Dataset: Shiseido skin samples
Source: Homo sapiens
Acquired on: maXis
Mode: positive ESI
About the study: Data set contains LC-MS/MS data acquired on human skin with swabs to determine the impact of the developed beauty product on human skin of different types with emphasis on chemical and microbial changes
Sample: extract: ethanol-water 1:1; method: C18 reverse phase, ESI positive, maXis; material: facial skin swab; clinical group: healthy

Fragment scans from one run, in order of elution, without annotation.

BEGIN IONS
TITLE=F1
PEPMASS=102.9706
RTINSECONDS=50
81.017 11
84.961 100
88.023 15
97.029 26
102.969 21
END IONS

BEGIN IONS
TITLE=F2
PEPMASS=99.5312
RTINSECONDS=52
79.017 39
88.022 87
90.948 66
91.025 26
97.006 30
97.028 100
END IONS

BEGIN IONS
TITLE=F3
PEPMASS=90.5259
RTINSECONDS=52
79.017 26
88.024 100
END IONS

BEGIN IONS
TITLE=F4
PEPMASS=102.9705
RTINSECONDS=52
84.961 85
88.024 100
97.029 14
END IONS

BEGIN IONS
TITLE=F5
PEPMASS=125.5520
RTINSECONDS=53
84.960 70
88.953 76
89.961 44
90.000 5
90.024 9
90.946 16
97.007 20
106.963 48
106.995 40
107.971 34
108.986 11
114.045 100
116.936 22
119.001 14
120.982 24
123.055 30
END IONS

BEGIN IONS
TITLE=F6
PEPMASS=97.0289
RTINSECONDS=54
97.008 100
97.038 16
97.515 25
END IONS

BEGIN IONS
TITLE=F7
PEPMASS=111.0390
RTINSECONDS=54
79.018 13
87.004 40
88.025 36
90.007 41
94.870 34
96.008 39
97.030 100
98.988 20
END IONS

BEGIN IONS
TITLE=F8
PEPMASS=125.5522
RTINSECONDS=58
84.962 100
97.029 27
105.040 29
106.963 30
106.995 22
107.058 29
111.863 5
113.037 41
117.018 18
120.982 18
END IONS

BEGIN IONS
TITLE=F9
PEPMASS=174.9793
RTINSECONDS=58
125.005 15
135.980 11
138.965 18
143.986 6
144.028 7
147.025 3
154.074 19
156.974 14
157.978 8
158.005 3
159.011 7
166.114 11
174.978 100
END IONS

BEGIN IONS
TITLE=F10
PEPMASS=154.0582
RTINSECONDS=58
106.993 10
113.068 9
122.009 16
125.004 39
132.045 18
133.982 13
136.108 13
137.005 13
144.029 24
144.165 3
152.033 3
154.058 100
END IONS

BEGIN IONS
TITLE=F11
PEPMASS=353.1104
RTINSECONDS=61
219.057 23
223.123 5
223.879 5
237.069 8
254.875 6
263.076 13
264.094 5
279.188 6
281.088 6
290.894 9
307.108 100
308.113 9
309.103 6
311.876 7
320.884 6
328.961 7
330.395 5
330.894 6
333.023 9
333.203 5
338.900 6
353.109 11
END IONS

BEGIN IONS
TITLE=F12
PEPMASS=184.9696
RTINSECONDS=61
83.084 10
102.969 12
106.960 16
115.967 29
124.958 15
124.975 34
125.988 21
130.966 12
133.977 27
134.977 17
143.997 19
144.075 12
148.936 20
154.957 15
160.971 12
162.008 65
162.033 20
163.964 33
172.969 56
174.987 29
181.012 17
184.969 100
END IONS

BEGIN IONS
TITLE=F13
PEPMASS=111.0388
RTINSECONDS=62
79.016 38
88.022 100
92.958 31
97.027 44
100.948 7
109.037 10
END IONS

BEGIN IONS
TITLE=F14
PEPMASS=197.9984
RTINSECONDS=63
84.959 38
123.117 32
142.974 32
161.000 29
170.960 11
174.003 7
174.974 67
179.986 5
186.984 49
192.982 54
194.911 20
194.989 17
198.000 100
END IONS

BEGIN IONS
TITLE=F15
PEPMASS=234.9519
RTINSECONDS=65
121.990 7
128.964 2
130.981 5
134.979 8
145.024 9
166.087 5
170.813 2
188.973 6
189.042 4
191.056 3
198.933 23
200.938 8
207.028 12
207.053 18
209.063 6
210.997 6
216.946 24
225.067 16
233.037 9
234.954 100
END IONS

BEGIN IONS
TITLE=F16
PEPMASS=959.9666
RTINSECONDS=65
233.086 7
353.939 4
371.872 8
605.112 2
607.265 4
640.729 8
725.718 3
747.173 10
750.721 5
832.594 4
838.695 8
881.946 6
893.966 6
898.582 3
902.011 7
923.073 5
924.862 2
928.156 3
941.051 7
957.962 11
959.967 100
END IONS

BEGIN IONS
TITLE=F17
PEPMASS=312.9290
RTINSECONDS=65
177.053 8
225.855 14
227.036 9
240.890 16
252.059 12
258.901 29
260.878 11
260.904 9
266.892 11
274.908 14
276.909 55
277.901 23
278.869 8
285.072 11
286.939 13
291.080 9
293.116 17
294.914 52
295.920 18
308.904 11
311.256 20
312.929 100
END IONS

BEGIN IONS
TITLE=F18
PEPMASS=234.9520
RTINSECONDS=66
84.958 16
115.007 16
151.028 15
157.024 13
163.103 11
173.932 16
189.045 19
191.057 34
194.945 15
198.928 17
199.927 31
200.928 20
203.068 12
205.013 13
207.039 18
216.941 36
217.081 15
219.056 37
219.957 25
225.059 16
228.963 13
234.952 100
END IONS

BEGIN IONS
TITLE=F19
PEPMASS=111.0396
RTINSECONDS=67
74.930 24
79.019 27
88.024 100
97.029 70
END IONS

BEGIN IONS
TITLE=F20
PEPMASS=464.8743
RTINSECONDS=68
228.868 21
277.858 30
296.853 23
314.850 54
333.867 37
341.859 22
357.819 28
374.823 25
387.893 29
387.952 20
388.900 21
389.899 27
392.831 58
401.426 27
410.834 44
415.829 22
428.856 96
429.855 45
433.838 24
446.869 100
448.868 49
464.869 67
END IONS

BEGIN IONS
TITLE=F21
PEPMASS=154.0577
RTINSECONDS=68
96.997 16
97.993 28
106.993 17
110.032 25
125.005 57
133.979 63
145.923 4
154.057 100
END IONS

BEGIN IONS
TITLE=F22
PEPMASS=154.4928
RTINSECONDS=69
96.991 73
99.080 90
120.981 18
124.976 85
125.003 67
126.064 74
133.979 84
142.981 80
152.959 100
END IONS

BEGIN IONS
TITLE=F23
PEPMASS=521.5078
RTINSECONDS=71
188.986 38
302.865 32
311.912 36
326.824 39
327.907 28
343.822 51
358.772 29
392.746 28
396.854 35
401.271 37
411.950 37
424.479 30
435.817 34
451.989 29
475.136 44
487.813 29
489.493 31
498.489 100
498.984 44
507.495 65
509.988 30
516.504 31
END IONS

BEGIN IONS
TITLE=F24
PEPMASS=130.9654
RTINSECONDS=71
111.966 100
END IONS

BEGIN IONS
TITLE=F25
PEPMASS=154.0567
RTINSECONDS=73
96.996 15
101.027 12
106.964 16
106.993 12
112.983 12
115.971 30
119.004 13
119.059 5
125.003 43
132.042 21
133.984 21
134.987 13
135.046 15
142.983 10
143.014 10
145.018 14
154.057 100
END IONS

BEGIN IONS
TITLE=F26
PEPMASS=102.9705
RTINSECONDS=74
84.959 100
97.027 26
99.531 28
END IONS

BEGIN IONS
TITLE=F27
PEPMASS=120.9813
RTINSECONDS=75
84.960 100
102.971 73
120.981 40
END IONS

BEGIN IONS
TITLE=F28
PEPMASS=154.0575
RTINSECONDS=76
79.003 12
97.006 21
98.938 10
106.995 17
113.963 17
116.972 9
123.039 11
125.001 13
133.979 25
142.994 12
143.016 8
154.057 100
END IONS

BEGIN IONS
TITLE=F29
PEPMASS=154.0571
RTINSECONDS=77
103.014 6
106.993 16
114.048 8
117.039 7
131.975 7
132.043 20
133.982 10
134.985 7
141.052 9
142.982 10
143.098 3
154.058 100
END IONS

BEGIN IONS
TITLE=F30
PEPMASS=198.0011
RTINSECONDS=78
84.959 36
102.878 12
139.959 64
152.148 50
156.957 51
157.078 70
159.966 38
165.061 82
174.973 100
176.976 47
178.981 52
180.947 36
188.975 64
192.988 44
END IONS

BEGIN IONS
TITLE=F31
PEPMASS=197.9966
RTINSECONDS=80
105.036 22
131.969 28
136.064 5
151.073 13
156.970 27
158.947 27
174.988 36
178.972 38
181.130 15
194.905 18
194.991 25
195.161 5
197.999 100
END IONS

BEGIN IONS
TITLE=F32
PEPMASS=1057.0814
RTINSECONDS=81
136.070 14
330.935 9
800.684 10
869.796 8
943.747 7
944.000 100
944.995 41
946.331 5
952.564 9
END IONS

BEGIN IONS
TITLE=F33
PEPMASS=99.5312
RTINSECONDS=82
80.991 39
88.023 100
91.178 9
99.532 67
END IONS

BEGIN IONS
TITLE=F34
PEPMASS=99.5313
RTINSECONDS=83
79.017 34
80.993 10
88.023 98
88.355 14
90.527 5
99.533 100
END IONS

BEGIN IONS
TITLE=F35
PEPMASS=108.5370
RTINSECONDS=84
89.960 15
96.007 29
98.512 100
END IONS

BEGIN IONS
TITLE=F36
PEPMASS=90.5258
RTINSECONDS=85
79.017 30
88.022 100
END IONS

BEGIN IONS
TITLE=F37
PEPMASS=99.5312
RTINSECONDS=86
79.018 100
88.022 68
97.029 51
END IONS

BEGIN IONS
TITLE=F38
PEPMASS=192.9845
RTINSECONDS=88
84.961 24
132.898 16
158.975 25
164.970 5
166.066 23
168.979 18
174.974 100
175.981 14
176.981 58
177.026 25
177.164 16
192.985 48
END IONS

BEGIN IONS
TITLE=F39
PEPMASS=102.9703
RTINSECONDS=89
79.019 16
84.960 100
85.044 5
100.994 11
102.970 56
END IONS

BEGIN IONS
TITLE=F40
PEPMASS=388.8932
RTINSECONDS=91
257.043 23
261.883 17
263.883 22
263.908 18
284.854 27
290.899 24
295.101 22
299.920 23
309.921 23
316.847 31
321.895 21
332.846 17
332.867 21
336.914 29
338.387 22
352.873 33
352.961 19
354.881 27
368.884 19
373.914 22
387.273 18
388.892 100
END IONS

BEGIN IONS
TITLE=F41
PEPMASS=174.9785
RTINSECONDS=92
127.969 20
127.991 25
130.038 17
138.962 15
154.056 53
156.967 100
157.965 14
158.967 6
166.002 20
END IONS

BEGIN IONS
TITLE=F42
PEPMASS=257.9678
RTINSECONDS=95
135.090 13
158.122 11
181.924 20
182.936 16
190.919 13
194.907 18
211.898 14
216.925 14
220.972 11
224.235 12
226.945 11
234.959 16
239.150 100
240.150 41
252.130 6
253.731 6
254.954 14
256.260 11
END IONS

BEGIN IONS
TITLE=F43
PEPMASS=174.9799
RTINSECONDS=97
115.967 8
120.946 7
121.023 2
138.965 6
156.971 22
158.962 6
164.982 7
170.967 9
174.978 100
END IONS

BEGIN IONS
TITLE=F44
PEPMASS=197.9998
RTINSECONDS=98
84.962 17
118.007 20
138.972 24
158.015 24
174.973 28
178.984 14
190.042 26
193.977 24
198.002 100
END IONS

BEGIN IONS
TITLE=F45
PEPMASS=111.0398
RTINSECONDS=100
79.022 32
81.938 26
88.024 100
91.108 7
97.027 26
111.043 19
END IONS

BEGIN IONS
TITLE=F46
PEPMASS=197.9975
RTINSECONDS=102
95.086 4
142.957 21
174.990 44
175.822 6
176.975 23
178.972 32
179.990 29
181.078 24
184.964 26
192.983 19
193.984 16
194.907 19
194.994 27
198.001 100
END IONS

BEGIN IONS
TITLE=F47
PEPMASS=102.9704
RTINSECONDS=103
82.020 14
84.960 100
86.096 4
88.021 24
92.019 9
94.043 10
97.029 13
102.970 16
END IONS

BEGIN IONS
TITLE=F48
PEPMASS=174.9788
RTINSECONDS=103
106.992 11
110.015 8
116.975 8
123.044 7
125.003 7
134.976 8
144.181 1
154.057 19
156.973 26
157.081 5
158.004 10
158.973 6
160.974 5
164.961 9
165.004 5
172.971 15
173.080 6
174.983 100
END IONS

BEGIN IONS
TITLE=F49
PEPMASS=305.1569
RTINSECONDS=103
83.084 8
155.079 8
169.107 15
194.942 8
203.938 14
216.022 10
221.868 2
234.872 2
240.892 6
240.929 13
242.887 9
258.941 7
260.908 10
269.917 11
276.935 13
281.928 8
282.894 3
288.900 17
300.051 7
300.900 19
303.188 7
305.157 100
END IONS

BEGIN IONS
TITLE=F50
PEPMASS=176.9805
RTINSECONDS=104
106.993 23
124.975 14
125.000 5
154.053 15
158.968 32
159.970 17
174.974 21
174.998 11
176.981 100
END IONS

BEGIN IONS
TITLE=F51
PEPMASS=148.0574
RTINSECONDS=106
102.971 7
126.044 22
127.937 5
135.048 6
138.991 6
139.051 100
139.142 5
148.060 10
END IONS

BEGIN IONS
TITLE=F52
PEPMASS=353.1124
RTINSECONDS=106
100.995 6
119.001 7
200.892 6
204.878 6
211.047 6
237.065 5
254.875 4
259.838 5
263.085 19
282.876 6
289.085 7
296.870 7
306.921 6
307.069 7
307.108 100
308.112 35
308.913 6
315.893 6
329.891 6
330.893 6
336.913 6
348.985 6
END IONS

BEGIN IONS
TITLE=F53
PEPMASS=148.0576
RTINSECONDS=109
88.980 15
93.070 13
117.034 19
119.002 34
126.046 26
130.005 17
139.051 100
148.057 51
END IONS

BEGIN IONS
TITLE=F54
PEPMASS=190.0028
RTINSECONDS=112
84.960 6
125.989 23
130.967 18
134.941 53
138.043 47
143.995 10
149.020 22
152.954 19
154.945 15
162.009 100
165.966 14
169.946 38
170.965 69
171.966 25
END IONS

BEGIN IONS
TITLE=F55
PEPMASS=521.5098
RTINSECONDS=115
197.990 20
208.961 25
230.928 26
283.901 20
294.345 20
328.861 20
332.408 21
345.834 23
357.879 20
370.977 18
395.484 18
408.847 31
434.821 25
439.818 26
447.978 22
451.921 18
498.489 22
499.510 25
507.497 100
508.006 21
508.497 20
516.497 22
END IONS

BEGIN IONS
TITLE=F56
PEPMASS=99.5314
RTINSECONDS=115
79.017 73
88.023 100
97.027 88
END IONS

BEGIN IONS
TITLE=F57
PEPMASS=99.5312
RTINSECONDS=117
79.001 52
79.019 100
80.996 56
87.009 67
88.022 62
97.030 50
END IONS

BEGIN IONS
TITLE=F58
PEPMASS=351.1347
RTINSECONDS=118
147.053 50
207.059 60
219.050 93
221.194 52
263.085 100
273.065 46
283.869 80
292.901 51
303.888 49
305.875 38
307.100 46
307.205 68
307.865 46
316.866 49
322.894 38
324.910 44
328.156 55
331.216 49
332.885 59
338.892 45
347.904 49
349.145 58
END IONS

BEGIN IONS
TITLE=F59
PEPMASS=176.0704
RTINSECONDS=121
95.023 1
100.990 1
106.991 4
118.999 1
122.954 1
123.036 2
132.048 2
133.023 1
141.047 1
142.987 1
145.052 2
151.980 1
154.058 11
156.973 2
158.005 2
158.970 1
159.969 2
163.024 1
176.070 100
END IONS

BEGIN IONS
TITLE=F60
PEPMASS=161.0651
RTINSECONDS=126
84.961 1
104.029 1
105.027 1
108.033 1
117.038 4
125.990 3
126.044 3
135.049 1
138.991 1
139.052 12
142.922 1
143.995 3
145.018 2
147.047 1
148.057 5
161.065 100
END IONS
